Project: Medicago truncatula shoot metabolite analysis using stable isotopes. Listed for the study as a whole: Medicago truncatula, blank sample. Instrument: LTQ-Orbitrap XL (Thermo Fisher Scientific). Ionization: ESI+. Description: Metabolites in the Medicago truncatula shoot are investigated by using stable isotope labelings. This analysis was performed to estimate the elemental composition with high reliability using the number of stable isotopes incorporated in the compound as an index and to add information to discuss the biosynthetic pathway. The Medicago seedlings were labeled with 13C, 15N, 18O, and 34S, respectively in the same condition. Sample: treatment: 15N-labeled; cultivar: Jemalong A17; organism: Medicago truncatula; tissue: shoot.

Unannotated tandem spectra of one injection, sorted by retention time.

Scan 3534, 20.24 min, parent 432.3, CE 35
137.1 <7>
189.2 <7>
206.5 <4>
207.2 <28>
225.0 <100>
369.3 <4>
386.2 <9>
386.9 <65>

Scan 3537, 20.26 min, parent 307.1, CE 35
175.1 <4>
203.2 <4>
245.2 <3>
261.1 <30>
262.1 <8>
289.1 <100>
290.1 <25>

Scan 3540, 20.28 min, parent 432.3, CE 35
137.1 <8>
189.2 <8>
207.1 <48>
224.5 <20>
225.1 <100>
369.3 <5>
386.3 <16>
387.0 <78>
414.1 <7>
415.3 <16>

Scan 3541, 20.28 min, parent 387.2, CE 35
208.0 <59>
225.1 <49>
226.1 <90>
325.2 <30>
347.0 <31>
365.1 <31>
369.5 <34>
370.2 <100>
371.6 <53>
379.1 <75>

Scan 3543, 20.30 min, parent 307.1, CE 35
175.2 <4>
261.1 <27>
262.1 <7>
289.1 <100>
290.1 <23>

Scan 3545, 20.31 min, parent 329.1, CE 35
285.2 <100>

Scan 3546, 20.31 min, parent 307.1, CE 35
176.1 <3>
262.1 <27>
290.1 <100>

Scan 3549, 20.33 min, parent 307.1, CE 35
175.1 <4>
203.1 <4>
261.1 <30>
262.2 <8>
289.1 <100>
290.1 <26>

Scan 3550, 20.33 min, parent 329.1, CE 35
285.1 <100>

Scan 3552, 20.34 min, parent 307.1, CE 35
176.2 <3>
262.1 <27>
290.1 <100>

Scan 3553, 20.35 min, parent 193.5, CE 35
117.1 <3>
161.1 <9>
165.1 <3>
173.0 <86>
175.1 <6>
181.9 <100>
190.8 <4>

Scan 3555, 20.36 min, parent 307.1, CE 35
175.1 <5>
203.2 <3>
245.2 <3>
261.1 <31>
262.1 <8>
289.1 <100>
290.1 <27>

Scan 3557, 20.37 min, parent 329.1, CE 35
285.2 <100>

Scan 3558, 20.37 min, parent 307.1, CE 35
176.1 <3>
262.1 <28>
290.1 <100>

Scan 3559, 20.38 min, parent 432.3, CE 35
189.2 <4>
207.1 <39>
224.9 <25>
369.0 <14>
386.9 <43>
415.2 <100>

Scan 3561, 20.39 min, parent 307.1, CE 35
175.2 <4>
203.2 <4>
245.2 <3>
261.1 <30>
262.2 <9>
289.0 <100>
290.1 <28>

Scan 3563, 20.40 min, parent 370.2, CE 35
107.1 <23>
162.9 <52>
208.3 <10>
218.8 <6>
268.9 <100>
325.0 <14>
329.2 <8>
352.1 <21>
353.7 <6>
361.1 <27>

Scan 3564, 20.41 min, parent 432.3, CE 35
149.2 <4>
189.1 <7>
207.2 <64>
225.0 <37>
368.4 <5>
369.1 <21>
386.2 <10>
387.1 <65>
415.2 <100>

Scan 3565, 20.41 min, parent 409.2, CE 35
185.0 <44>
203.1 <28>
247.2 <45>
289.1 <15>
345.3 <17>
346.3 <24>
363.3 <51>
365.3 <23>
377.3 <51>
391.2 <100>

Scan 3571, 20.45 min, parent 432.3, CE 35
189.2 <6>
207.2 <89>
224.5 <14>
225.2 <41>
368.6 <27>
369.3 <18>
386.1 <8>
386.9 <100>
414.1 <28>
415.2 <98>

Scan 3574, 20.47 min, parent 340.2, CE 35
144.9 <3>
231.1 <10>
248.9 <100>
304.9 <3>
322.7 <34>

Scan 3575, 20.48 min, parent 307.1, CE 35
175.1 <4>
203.2 <3>
245.3 <3>
261.1 <28>
289.1 <100>

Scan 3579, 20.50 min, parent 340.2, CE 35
231.1 <7>
249.0 <100>
307.1 <4>
321.3 <4>
322.1 <3>
322.8 <31>

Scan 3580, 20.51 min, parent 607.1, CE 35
255.1 <100>
431.2 <12>
561.0 <3>

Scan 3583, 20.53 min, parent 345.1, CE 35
227.1 <13>
241.1 <46>
259.2 <23>
271.2 <32>
283.2 <8>
300.3 <6>
301.2 <100>
326.5 <6>
327.2 <18>
336.1 <5>

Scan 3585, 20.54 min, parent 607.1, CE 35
255.2 <100>
256.2 <14>
431.1 <11>

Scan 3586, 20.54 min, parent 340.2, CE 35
231.1 <8>
249.0 <100>
322.1 <4>
322.8 <27>

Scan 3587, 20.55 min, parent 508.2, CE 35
189.2 <11>
191.1 <62>
207.2 <47>
225.2 <9>
249.1 <9>
419.3 <18>
436.5 <18>
437.2 <71>
455.1 <88>
490.1 <100>

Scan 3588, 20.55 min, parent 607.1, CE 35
255.1 <100>
256.1 <19>
431.1 <12>

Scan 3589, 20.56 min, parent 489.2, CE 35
183.1 <3>
223.2 <5>
241.2 <23>
309.3 <5>
471.3 <100>

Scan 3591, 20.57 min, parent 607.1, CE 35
255.2 <100>
256.1 <12>
431.1 <11>

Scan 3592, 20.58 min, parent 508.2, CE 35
189.1 <18>
191.2 <63>
207.1 <53>
249.1 <9>
419.3 <17>
436.6 <18>
437.3 <72>
455.1 <77>
473.1 <9>
490.1 <100>

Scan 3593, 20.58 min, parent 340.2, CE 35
231.1 <7>
249.0 <100>
321.7 <3>
322.8 <30>

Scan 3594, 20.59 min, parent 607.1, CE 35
255.1 <100>
256.1 <17>
431.1 <11>

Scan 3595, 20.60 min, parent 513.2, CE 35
245.2 <4>
265.2 <3>
289.1 <10>
427.4 <7>
451.4 <6>
469.3 <100>
495.3 <18>

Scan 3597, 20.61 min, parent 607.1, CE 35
255.1 <100>
256.1 <13>
431.1 <12>

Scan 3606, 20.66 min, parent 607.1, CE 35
255.1 <100>
431.2 <10>

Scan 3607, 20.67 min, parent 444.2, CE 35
265.1 <59>
273.0 <13>
308.4 <8>
309.1 <32>
398.4 <11>
412.2 <8>
426.1 <50>
426.9 <100>
428.0 <11>
434.9 <14>

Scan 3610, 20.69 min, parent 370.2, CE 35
153.1 <3>
177.0 <11>
233.2 <7>
324.1 <24>
325.0 <61>
335.1 <100>
351.3 <6>
352.7 <74>
360.6 <3>

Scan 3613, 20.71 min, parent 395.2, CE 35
146.1 <48>
224.1 <27>
249.0 <78>
289.1 <24>
348.2 <19>
350.2 <19>
358.9 <35>
363.3 <33>
376.3 <31>
377.1 <100>

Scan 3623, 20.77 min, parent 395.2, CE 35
128.9 <10>
245.1 <14>
248.5 <7>
249.1 <51>
289.2 <100>
351.3 <28>
359.0 <14>
363.3 <8>
376.2 <10>
377.1 <53>

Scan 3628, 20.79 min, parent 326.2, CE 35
119.0 <54>
238.1 <3>
280.2 <14>
280.9 <100>
306.0 <10>
307.4 <8>
308.2 <7>
309.0 <14>
317.3 <4>

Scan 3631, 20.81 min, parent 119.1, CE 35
63.0 <100>
72.1 <5>
73.0 <27>
75.0 <13>
90.0 <13>
91.0 <7>
98.5 <8>
101.1 <23>
102.1 <74>
107.3 <6>

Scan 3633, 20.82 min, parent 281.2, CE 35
119.0 <100>
263.2 <4>

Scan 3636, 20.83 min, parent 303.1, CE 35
141.2 <30>
185.1 <97>
242.8 <34>
258.7 <20>
280.3 <32>
284.5 <44>
285.2 <100>
287.3 <17>
294.3 <20>
296.5 <17>

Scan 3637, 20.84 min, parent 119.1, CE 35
60.0 <6>
63.0 <100>
72.1 <5>
73.0 <27>
75.0 <11>
90.0 <12>
91.0 <13>
98.4 <8>
101.0 <22>
101.9 <71>

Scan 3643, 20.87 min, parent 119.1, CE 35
63.0 <87>
73.0 <35>
75.1 <17>
90.0 <21>
91.1 <18>
98.4 <14>
100.9 <26>
102.0 <100>
107.1 <17>
109.9 <12>

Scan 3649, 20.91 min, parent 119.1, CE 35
62.9 <37>
73.0 <38>
75.0 <22>
90.0 <27>
91.0 <14>
98.5 <18>
101.0 <35>
102.1 <100>
107.3 <14>
110.0 <16>

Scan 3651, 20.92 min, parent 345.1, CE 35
140.1 <10>
204.2 <6>
206.1 <100>
207.1 <23>
313.2 <11>
314.2 <6>
327.2 <3>

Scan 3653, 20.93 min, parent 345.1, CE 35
141.1 <9>
205.1 <5>
206.1 <19>
207.1 <100>
208.2 <5>
314.2 <4>
315.2 <13>
329.3 <4>

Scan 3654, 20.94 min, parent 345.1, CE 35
140.1 <10>
141.1 <7>
204.1 <5>
205.3 <7>
206.2 <100>
207.1 <73>
313.2 <4>
314.2 <18>
328.3 <5>

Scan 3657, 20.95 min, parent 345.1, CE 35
140.1 <10>
204.2 <6>
206.1 <100>
207.1 <25>
313.2 <10>
314.2 <7>
327.3 <3>

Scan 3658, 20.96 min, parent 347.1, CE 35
141.1 <11>
205.2 <7>
206.3 <21>
207.1 <100>
208.2 <7>
314.3 <3>
315.2 <13>
329.2 <4>

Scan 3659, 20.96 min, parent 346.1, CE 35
140.1 <11>
141.1 <6>
204.1 <7>
205.1 <5>
206.1 <100>
207.1 <78>
313.4 <6>
314.2 <18>
328.2 <5>

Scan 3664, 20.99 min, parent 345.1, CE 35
141.1 <11>
205.2 <8>
206.2 <20>
207.1 <100>
208.2 <7>
314.3 <7>
315.2 <13>
328.4 <3>
329.2 <6>

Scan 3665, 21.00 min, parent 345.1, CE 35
140.1 <10>
141.1 <7>
204.2 <6>
205.3 <8>
206.1 <100>
207.1 <78>
301.3 <6>
313.3 <6>
314.2 <19>
328.3 <8>

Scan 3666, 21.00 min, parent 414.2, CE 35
251.2 <7>
252.1 <6>
301.1 <6>
323.1 <36>
340.9 <25>
369.3 <7>
379.2 <100>
396.3 <18>
397.1 <17>
405.2 <7>

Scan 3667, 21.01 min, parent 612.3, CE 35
378.9 <14>
397.0 <18>
415.1 <100>
432.3 <6>
433.0 <19>
568.3 <7>
577.2 <7>
580.2 <12>
593.8 <20>
594.7 <15>

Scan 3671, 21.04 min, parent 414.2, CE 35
252.2 <5>
301.3 <7>
323.2 <31>
329.3 <7>
340.4 <8>
341.0 <16>
379.2 <100>
395.5 <5>
396.6 <39>
405.1 <7>

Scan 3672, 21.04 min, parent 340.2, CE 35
105.1 <3>
127.1 <4>
231.0 <28>
249.1 <13>
287.0 <19>
304.9 <100>
316.2 <9>
